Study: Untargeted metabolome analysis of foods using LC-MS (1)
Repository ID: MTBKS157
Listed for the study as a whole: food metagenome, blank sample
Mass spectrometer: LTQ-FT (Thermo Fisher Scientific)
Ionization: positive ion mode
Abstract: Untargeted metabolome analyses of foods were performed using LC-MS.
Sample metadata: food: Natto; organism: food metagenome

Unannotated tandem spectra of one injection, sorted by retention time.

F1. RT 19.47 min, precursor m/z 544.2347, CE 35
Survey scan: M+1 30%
strong (>30%): 341.2687 525.4591
medium (5-30%): 284.0004 313.3438 323.4004 324.2953 342.2904 359.3881 438.3302 456.4720 481.4446 508.4146 526.4073 527.4398
weak (<5%): 185.0584 186.0305 203.1158 260.1101 299.3187 314.2562 325.3607 343.3372 395.2169 398.4271 413.1411 430.3248 454.3242 457.5532 482.5413 483.4055 509.4881 534.6588 535.4187

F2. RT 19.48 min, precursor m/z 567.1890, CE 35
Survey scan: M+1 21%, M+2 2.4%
strong (>30%): 284.0040
medium (5-30%): 305.2822 549.3212
weak (<5%): 303.2449 304.3373 548.3127

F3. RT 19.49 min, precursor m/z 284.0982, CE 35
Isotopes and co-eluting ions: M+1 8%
strong (>30%): 152.0275

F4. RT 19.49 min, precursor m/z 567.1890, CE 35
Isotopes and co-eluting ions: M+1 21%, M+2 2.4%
strong (>30%): 284.0015 305.1990 549.3706
medium (5-30%): 216.1297 306.2639 383.3764 421.3065 460.3962 478.3231 531.2944 532.2781 550.3981 551.3614 559.2192
weak (<5%): 287.9221 292.2739 303.2974 313.3693 333.0807 350.1936 385.2665 409.3135 420.6813 435.6555 439.1021 442.3470 443.3543 444.4753 452.2162 479.3457 496.3451 501.4734 508.1898 523.6230 533.3272 541.5683

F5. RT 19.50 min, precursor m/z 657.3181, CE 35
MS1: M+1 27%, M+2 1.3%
strong (>30%): 244.2412 397.2156 414.2368 415.2059
medium (5-30%): 245.2129 315.0933 316.2331 351.2363 354.1486 355.3022 368.1116 369.2330 372.2176 375.3360 378.8712 386.2971 387.2656 396.3849 398.1855 511.3792 512.4938 622.2696 639.2983 640.3614 641.3640
weak (<5%): 228.1537 246.2322 284.0825 325.0852 352.0747 370.1816 380.2047 494.3057 495.5236 566.2815 650.0678

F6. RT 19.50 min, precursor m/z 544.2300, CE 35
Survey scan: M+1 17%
strong (>30%): 284.0576 341.3015 525.3408
medium (5-30%): 260.2034 261.2526 307.2658 324.3936 342.3982 438.3817 456.3638 457.4598 526.4193 534.2126
weak (<5%): 185.0257 203.0931 226.9986 300.1013 308.3090 313.3329 323.7798 333.2566 338.3145 360.4142 395.0493 404.3621 413.0280 421.6508 430.3740 437.6534 455.2963 485.4374 491.2508 498.5378 507.5505 509.4261 527.5053

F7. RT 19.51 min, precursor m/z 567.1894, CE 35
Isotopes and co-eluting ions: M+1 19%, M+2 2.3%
strong (>30%): 284.0872
weak (<5%): 305.2721 548.3154 549.3406

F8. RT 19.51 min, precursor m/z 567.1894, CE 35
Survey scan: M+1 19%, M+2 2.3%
strong (>30%): 283.9834
medium (5-30%): 285.1864 305.2987 383.3175 478.5356 549.3746 550.3123
weak (<5%): 332.8759 374.2974 439.2729 460.4477 479.3907 532.4154 551.4493 559.3780

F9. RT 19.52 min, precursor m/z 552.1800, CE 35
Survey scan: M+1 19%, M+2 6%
strong (>30%): 284.0530
medium (5-30%): 380.3656 403.2706 404.7729 533.4736 534.4376 535.3525
weak (<5%): 231.0520 262.2234 304.1045 329.3553 353.1205 401.2065 420.2151 447.3472 459.0049 463.3652 472.2236 497.3781 498.3831 543.8283

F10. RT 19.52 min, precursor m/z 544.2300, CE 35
strong (>30%): 341.2249 525.3748
medium (5-30%): 284.0897 323.2049 324.3608 342.2682 359.2850 438.3024 456.3474 457.4267 481.4047 526.4005
weak (<5%): 185.0507 202.9879 211.1154 255.2237 260.1782 279.9105 296.3640 299.1617 314.3319 325.2711 343.3329 394.9105 412.7407 430.4272 439.4301 482.5712 484.4219 507.9202 508.7985 527.3533

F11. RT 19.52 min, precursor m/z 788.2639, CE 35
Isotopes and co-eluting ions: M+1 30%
strong (>30%): 443.1572 560.2825 573.9581 574.6922 769.4736 770.4855 771.5175
medium (5-30%): 424.0644 429.4843 464.3624 472.4009 510.9653 553.6773 554.5333 570.3042 579.3829 586.2481 604.8750 607.4733 613.4344 614.2925 617.2250 624.3310 625.4996 639.3047 641.5071 642.2410 658.0405 672.1094 675.6854 688.8232 698.0536 699.5652 710.4200 725.3638 743.4347

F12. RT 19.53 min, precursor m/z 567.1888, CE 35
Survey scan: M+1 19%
strong (>30%): 283.9686
medium (5-30%): 305.3542 478.3012 549.3253 550.2523
weak (<5%): 216.0801 383.3123 442.3759 460.3229 532.2274 558.4833 559.5245

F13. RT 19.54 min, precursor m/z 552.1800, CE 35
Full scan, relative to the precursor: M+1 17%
strong (>30%): 284.0396
medium (5-30%): 533.2697 534.3204
weak (<5%): 230.8306 380.2385 403.0837 404.9952 505.4057 535.2309

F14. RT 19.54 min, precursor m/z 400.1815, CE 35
strong (>30%): 382.2891
medium (5-30%): 172.8666 187.0941 217.1987 223.0607 230.0497 235.1334 251.2203 267.2850 268.2136 285.1847 306.8911 325.3068 354.4190 356.3515 383.4303 391.1534 391.9868
weak (<5%): 178.1994 199.1508 211.1747 228.1694 234.0844 240.1392 242.2213 243.0974 257.1006 271.1257 280.0517 328.9569 357.1376 366.9717 371.2457 379.3085 386.2651

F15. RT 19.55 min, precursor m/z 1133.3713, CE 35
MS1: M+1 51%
strong (>30%): 480.0230 770.4027 889.6665 1013.4353 1097.7014 1114.4449 1115.5652 1116.6249
medium (5-30%): 414.3915 515.4138 570.5094 637.6141 647.2283 677.2556 724.2858 784.1574 785.4963 810.0424 847.8279 917.3801 960.3778 997.6746 1003.2646 1014.4818 1016.8208 1019.8071 1078.4751

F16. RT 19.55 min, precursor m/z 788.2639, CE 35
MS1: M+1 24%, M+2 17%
strong (>30%): 734.5776 770.4567
medium (5-30%): 386.1130 401.2519 479.2575 504.3375 522.8361 525.0743 539.3531 542.5253 554.3704 557.3128 558.5189 563.5078 571.3477 573.5422 574.5145 588.5504 589.4423 607.4269 615.5026 617.4718 640.0000 641.6679 642.3304 668.6376 673.3594 674.7017 683.4258 737.8227 744.3469 751.3547 752.4587 766.0735 769.5471 771.5579

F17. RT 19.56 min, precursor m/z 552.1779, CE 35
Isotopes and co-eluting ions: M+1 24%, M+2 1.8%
strong (>30%): 284.0716
weak (<5%): 380.1165 533.3739 534.3042

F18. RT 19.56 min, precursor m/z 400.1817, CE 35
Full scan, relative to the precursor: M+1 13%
strong (>30%): 382.1980
medium (5-30%): 289.8743 301.8908 321.9126 354.2754 360.6975 364.1262 365.4252 371.4180 383.1421 391.2999 393.8571
weak (<5%): 217.2627 226.9304 235.2509 243.2025 253.9948 258.1417 268.2798 286.0560 314.9338 321.1033 337.0505 338.2979 377.1284

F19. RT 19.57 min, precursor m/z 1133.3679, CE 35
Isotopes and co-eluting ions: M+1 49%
strong (>30%): 417.3386 589.3547 647.3817 784.5736 800.0127 886.8125 889.7317 915.0270 969.2771 985.4126 1078.4907 1114.8063 1115.5515 1116.5895
medium (5-30%): 430.8790 514.4374 634.6282 661.6938 673.0363 731.7060 744.4958 801.4334 905.5078 995.8027

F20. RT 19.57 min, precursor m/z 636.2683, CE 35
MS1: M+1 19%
strong (>30%): 324.8120 487.0070
medium (5-30%): 342.7222 486.2733 504.8948 617.4470 618.3209
weak (<5%): 244.1430 245.2238 270.9828 288.8954 306.8909 359.3103 488.2701 509.6940 601.4164 619.5013

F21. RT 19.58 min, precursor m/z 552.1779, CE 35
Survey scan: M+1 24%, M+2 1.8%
strong (>30%): 284.0242 285.1095
medium (5-30%): 380.1157 499.4811 534.6717 535.5218 544.6871
weak (<5%): 230.9784 322.2231 327.1034 341.0949 359.2538 402.3688 403.3082 419.1476 421.3274 447.1621 466.1003 466.7944 478.2332 489.2911 505.3187 508.3948 516.4255 536.5129

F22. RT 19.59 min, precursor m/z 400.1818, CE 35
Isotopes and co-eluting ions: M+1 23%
strong (>30%): 381.8674 382.4700
medium (5-30%): 129.0266 151.1606 175.0742 210.9017 213.0419 214.1525 217.1018 224.0024 234.9432 254.3064 268.1455 285.2477 285.9741 295.1097 307.8037 313.1477 314.8418 324.8228 334.8231 362.0240 365.4005 372.9262 374.0291 383.2107 390.8940
weak (<5%): 159.0429 269.2538

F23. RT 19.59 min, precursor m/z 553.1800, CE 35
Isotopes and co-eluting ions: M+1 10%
strong (>30%): 231.0717 283.9860 380.1880 403.2004 517.3995 534.4259 535.3711 536.2031 543.7226 544.6751
medium (5-30%): 258.0946 276.1263 322.1754 341.0151 343.2323 358.9838 386.3737 387.3228 405.3316 420.4692 436.9875 442.3667 445.2601 454.3215 459.2212 469.1494 474.9535 479.8317 488.4456 493.0887 499.3864 503.3111 505.3591 507.8972 509.4836 516.4155

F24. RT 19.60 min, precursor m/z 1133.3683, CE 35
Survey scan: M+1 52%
strong (>30%): 725.3016 798.3925 906.4336 914.5981 985.2817 1014.0945 1014.8832 1114.1193
medium (5-30%): 388.3029 823.4955 1115.9807 1116.6310

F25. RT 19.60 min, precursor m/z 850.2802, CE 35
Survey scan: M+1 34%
strong (>30%): 687.5056 744.4788 831.6062 832.5179
medium (5-30%): 327.2791 346.3177 391.0600 394.4831 398.1899 403.4081 404.3997 441.1164 459.3167 460.5324 510.6879 520.5460 573.3415 574.4357 590.2590 594.4276 599.5010 623.2435 664.3646 670.4324 671.7133 688.4258 698.6393 701.5364 712.8815 722.4465 727.0711 727.6846 735.2766 745.5363 798.5698 833.3541

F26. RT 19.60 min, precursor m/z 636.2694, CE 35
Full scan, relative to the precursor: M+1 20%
strong (>30%): 324.9756 486.9510
medium (5-30%): 271.1047 504.7981 618.2176
weak (<5%): 244.1920 306.8218 342.6848 359.0231 409.4396 450.7276 473.4149 495.5508 503.6945 600.3715 618.9034

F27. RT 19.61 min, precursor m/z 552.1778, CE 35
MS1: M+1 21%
strong (>30%): 284.0430
medium (5-30%): 231.1507 380.2184 402.9957 405.9539 517.4068 534.3414 535.4109 543.8727
weak (<5%): 194.9591 202.8865 261.0737 276.0308 276.8029 285.0850 325.2897 332.2112 344.3098 362.1339 373.8055 381.2458 385.4191 388.3191 421.2130 422.4166 447.2437 466.4121 468.1843 472.1108 492.5137 499.5308 505.2958 518.2954 536.2761 541.6420

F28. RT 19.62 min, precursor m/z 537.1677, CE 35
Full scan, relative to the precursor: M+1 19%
strong (>30%): 268.9191
medium (5-30%): 404.8594
weak (<5%): 213.0607 401.0753 477.0573 518.3242 519.2532 520.2691

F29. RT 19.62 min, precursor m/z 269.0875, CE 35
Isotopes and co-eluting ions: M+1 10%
strong (>30%): 136.9503
weak (<5%): 251.2915

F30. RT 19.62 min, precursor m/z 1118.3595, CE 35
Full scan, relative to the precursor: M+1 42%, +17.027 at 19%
strong (>30%): 577.4034 598.2896 600.5599 622.5778 730.3785 740.3160 771.6189 902.8696 1003.6982 1100.9265

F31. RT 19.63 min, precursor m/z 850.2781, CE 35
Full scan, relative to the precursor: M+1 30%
strong (>30%): 441.2749 459.3292 670.4086 687.4464 831.3809 832.3763
medium (5-30%): 297.1717 309.3620 460.3502 462.2281 496.4464 506.1236 508.1387 520.7739 554.8691 573.3889 616.3162 620.5467 642.4274 662.8488 667.5816 671.4586 682.5964 728.4243 730.6097 735.5583 744.3804 745.4909 761.7071 782.2733 787.9235 795.1898 805.5672 813.3034 814.5200 833.4733

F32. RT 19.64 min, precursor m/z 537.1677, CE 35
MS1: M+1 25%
strong (>30%): 268.9362
weak (<5%): 401.1768 404.8890 518.3139 519.3002 520.3971

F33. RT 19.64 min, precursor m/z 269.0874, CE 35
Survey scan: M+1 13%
strong (>30%): 136.9207
medium (5-30%): 251.2821

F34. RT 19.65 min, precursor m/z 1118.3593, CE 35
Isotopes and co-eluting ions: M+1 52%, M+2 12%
strong (>30%): 523.4257 598.3899 714.6776 921.1464 1091.1536
medium (5-30%): 376.3488 432.1964 557.2864 590.1847 616.4387 703.5811 775.4628 785.0681 977.5736 1099.1292

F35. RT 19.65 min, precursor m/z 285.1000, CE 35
strong (>30%): 151.9260 152.9832
weak (<5%): 266.9734

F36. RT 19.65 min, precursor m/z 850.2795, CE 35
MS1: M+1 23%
strong (>30%): 459.3195 687.4331 831.5769 832.5478
medium (5-30%): 442.5311 460.3262 521.3961 526.0988 528.9514 533.5539 555.2576 564.4584 573.5053 574.5110 582.2346 583.2606 588.4647 605.4399 612.5156 616.3063 668.3807 670.3852 682.3475 688.3428 698.5864 700.1893 727.1605 731.9158 744.4526 745.6390 758.5109 773.9112 786.4260 813.0767 833.2919 841.6922

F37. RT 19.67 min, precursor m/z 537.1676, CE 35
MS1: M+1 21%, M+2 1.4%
strong (>30%): 268.9700
medium (5-30%): 400.9938
weak (<5%): 404.9882 518.3269 519.3450

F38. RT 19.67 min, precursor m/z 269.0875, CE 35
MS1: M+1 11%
strong (>30%): 136.9085
medium (5-30%): 251.1140

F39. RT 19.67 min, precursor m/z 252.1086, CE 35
strong (>30%): 135.9409
medium (5-30%): 206.1752

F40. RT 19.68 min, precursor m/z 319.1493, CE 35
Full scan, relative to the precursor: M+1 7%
strong (>30%): 132.0810 302.2689
medium (5-30%): 169.0859 169.8504 188.0804 243.0813 244.1607 285.2312 309.8824
weak (<5%): 129.1497 219.0581 273.3364 287.2841
